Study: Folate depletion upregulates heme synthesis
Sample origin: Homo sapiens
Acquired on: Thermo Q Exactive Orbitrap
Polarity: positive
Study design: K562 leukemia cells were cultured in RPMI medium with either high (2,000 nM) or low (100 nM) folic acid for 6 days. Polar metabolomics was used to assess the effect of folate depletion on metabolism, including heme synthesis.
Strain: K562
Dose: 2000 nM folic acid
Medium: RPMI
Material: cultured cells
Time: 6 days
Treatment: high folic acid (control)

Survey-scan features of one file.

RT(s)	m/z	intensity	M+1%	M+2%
427	333.129	1.0e5	-	-
427	324.092	9.9e4	-	-
429	256.045	1.4e6	13	-
429	116.065	1.4e6	-	-
429	184.061	1.1e6	-	-
429	288.119	7.7e5	-	-
429	244.094	4.5e5	-	-
429	310.176	3.5e5	-	-
429	174.076	2.9e5	-	-
429	146.981	2.4e5	-	-
429	162.040	2.0e5	-	-
429	130.159	1.6e5	-	-
429	178.123	1.3e5	-	-
431	277.103	8.3e5	-	-
431	194.118	3.2e5	-	-
431	433.332	1.4e5	-	-
433	292.114	1.6e6	13	-
433	152.048	9.2e5	-	-
433	786.165	4.6e5	26	-
433	177.025	4.6e5	-	-
433	327.159	3.8e5	-	-
433	257.149	2.9e5	-	-
433	371.109	2.6e5	-	-
433	270.145	2.3e5	-	-
433	250.051	2.1e5	-	-
433	289.122	1.7e5	-	-
433	99.019	1.5e5	-	-
433	778.515	1.5e5	-	-
433	215.139	1.5e5	-	-
433	344.109	1.4e5	-	-
433	261.072	1.1e5	-	-
436	138.053	1.4e6	-	-
436	231.134	5.7e5	-	-
436	384.144	5.4e5	-	-
436	160.035	5.0e5	-	-
436	75.076	3.2e5	-	-
436	249.185	2.4e5	-	-
436	195.045	2.2e5	-	-
436	167.104	1.6e5	-	-
436	71.073	1.4e5	-	-
436	409.270	1.2e5	-	-
438	116.104	1.6e6	-	-
438	180.066	8.5e5	-	-
438	116.077	7.9e5	-	-
438	116.083	5.3e5	-	-
438	158.093	3.1e5	-	-
438	368.167	2.3e5	-	-
438	239.064	2.3e5	-	-
438	420.320	1.9e5	-	-
438	174.059	1.9e5	-	-
438	228.232	1.3e5	-	-
440	134.082	1.0e6	-	-
440	116.080	4.4e5	-	-
440	219.019	3.1e5	-	-
440	121.081	2.0e5	-	-
442	269.075	1.6e6	11	-
442	113.035	1.2e6	-	-
442	116.038	1.1e6	-	-
442	95.024	5.5e5	-	-
442	285.048	3.0e5	-	-
442	354.203	2.4e5	-	-
442	97.992	2.2e5	-	-
442	111.092	2.2e5	-	-
442	89.107	1.8e5	-	-
442	301.103	1.1e5	-	-
444	150.998	4.1e5	-	-
444	213.088	3.0e5	-	-
444	170.097	3.0e5	-	-
444	189.124	2.6e5	-	-
444	237.196	2.2e5	-	-
444	420.332	2.0e5	-	-
444	303.082	1.5e5	-	-
444	228.098	1.2e5	-	-
446	232.082	3.1e5	-	-
446	130.159	2.1e5	-	-
446	211.072	1.8e5	-	-
446	433.332	1.7e5	-	-
446	214.035	1.7e5	-	-
446	226.045	1.6e5	-	-
446	202.083	1.4e5	-	-
446	360.093	1.3e5	-	-
446	758.569	1.1e5	-	-
446	286.056	1.1e5	-	-
449	238.073	3.7e5	-	-
449	203.067	3.4e5	-	-
449	192.087	3.0e5	-	-
449	169.061	2.8e5	-	-
449	294.082	2.8e5	-	-
449	182.090	2.4e5	-	-
449	158.154	1.9e5	-	-
449	191.104	1.9e5	-	-
449	209.056	1.8e5	-	-
449	230.114	1.3e5	-	-
449	305.098	1.2e5	-	-
449	100.112	1.1e5	-	-
449	289.055	1.0e5	-	-
449	199.083	1.0e5	-	-
451	145.100	8.7e5	-	-
451	174.085	8.7e5	-	-
451	478.113	8.2e5	22	-
451	188.102	7.1e5	-	-
451	121.065	5.0e5	-	-
451	312.083	3.7e5	-	-
451	130.068	2.9e5	-	-
451	251.008	2.9e5	-	-
451	91.054	2.8e5	-	-
451	172.121	2.7e5	-	-
451	118.065	2.7e5	-	-
451	137.060	2.0e5	-	-
451	265.010	1.8e5	-	-
451	142.096	1.8e5	-	-
451	305.051	1.8e5	-	-
451	273.072	1.6e5	-	-
451	127.076	1.6e5	-	-
451	204.064	1.5e5	-	-
451	789.620	1.4e5	-	-
451	292.034	1.4e5	-	-
451	402.144	1.4e5	-	-
451	762.591	1.3e5	-	-
451	438.118	1.2e5	-	-
451	95.049	1.2e5	-	-
451	342.103	1.1e5	-	-
451	199.035	9.9e4	-	-
453	424.139	1.4e6	17	-
453	229.155	1.2e6	11	-
453	273.108	1.1e6	13	-
453	364.117	9.5e5	19	-
453	243.098	5.8e5	-	-
453	334.077	4.8e5	-	-
453	308.091	3.3e5	-	-
453	330.073	2.7e5	-	-
453	243.028	2.3e5	-	-
453	141.066	2.2e5	-	-
453	250.164	2.1e5	-	-
453	331.077	2.0e5	-	-
453	272.088	2.0e5	-	-
453	446.121	1.9e5	-	-
453	188.092	1.8e5	-	-
453	533.163	1.8e5	-	-
453	233.077	1.6e5	-	-
453	186.008	1.2e5	-	-
453	733.557	1.1e5	-	-
453	197.053	1.1e5	-	-
453	347.059	1.0e5	-	-
455	354.103	9.7e5	13	-
455	343.234	9.5e5	17	-
455	369.114	4.8e5	-	-
455	190.071	3.9e5	-	-
455	290.135	2.1e5	-	-
455	182.091	2.0e5	-	-
455	244.166	1.7e5	-	-
455	328.124	1.7e5	-	-
455	246.061	1.6e5	-	-
455	251.047	1.1e5	-	-
455	138.055	1.0e5	-	-
457	242.030	1.4e6	9	-
457	271.045	8.3e5	11	-
457	374.070	5.4e5	-	-
457	296.098	2.8e5	-	-
457	139.050	2.6e5	-	-
457	215.067	2.2e5	-	-
457	394.099	1.8e5	-	-
457	330.093	1.8e5	-	-
457	878.318	1.7e5	-	-
457	393.093	1.6e5	-	-
457	301.053	1.6e5	-	-
457	182.093	1.4e5	-	-
457	146.081	1.3e5	-	-
457	261.145	1.2e5	-	-
457	350.109	1.2e5	-	-
457	301.103	1.1e5	-	-
457	167.034	1.1e5	-	-
457	663.454	1.0e5	-	-
459	157.061	1.1e6	-	-
459	257.077	5.0e5	-	-
459	153.066	3.4e5	-	-
459	316.103	2.0e5	-	-
459	213.040	2.0e5	-	-
459	315.119	1.7e5	-	-
459	397.146	1.6e5	-	-
459	148.097	1.5e5	-	-
459	266.087	1.4e5	-	-
459	224.059	1.2e5	-	-
459	288.072	1.2e5	-	-
459	322.077	1.1e5	-	-
462	252.072	7.5e5	-	-
462	229.082	4.7e5	-	-
462	376.086	3.9e5	-	-
462	317.098	2.9e5	-	-
462	243.061	2.4e5	-	-
462	349.070	2.2e5	-	-
462	125.071	2.0e5	-	-
462	323.051	1.8e5	-	-
462	245.113	1.8e5	-	-
462	226.119	1.5e5	-	-
462	154.050	1.2e5	-	-
462	155.034	1.2e5	-	-
462	217.034	1.0e5	-	-
462	187.108	1.0e5	-	-
462	290.087	1.0e5	-	-
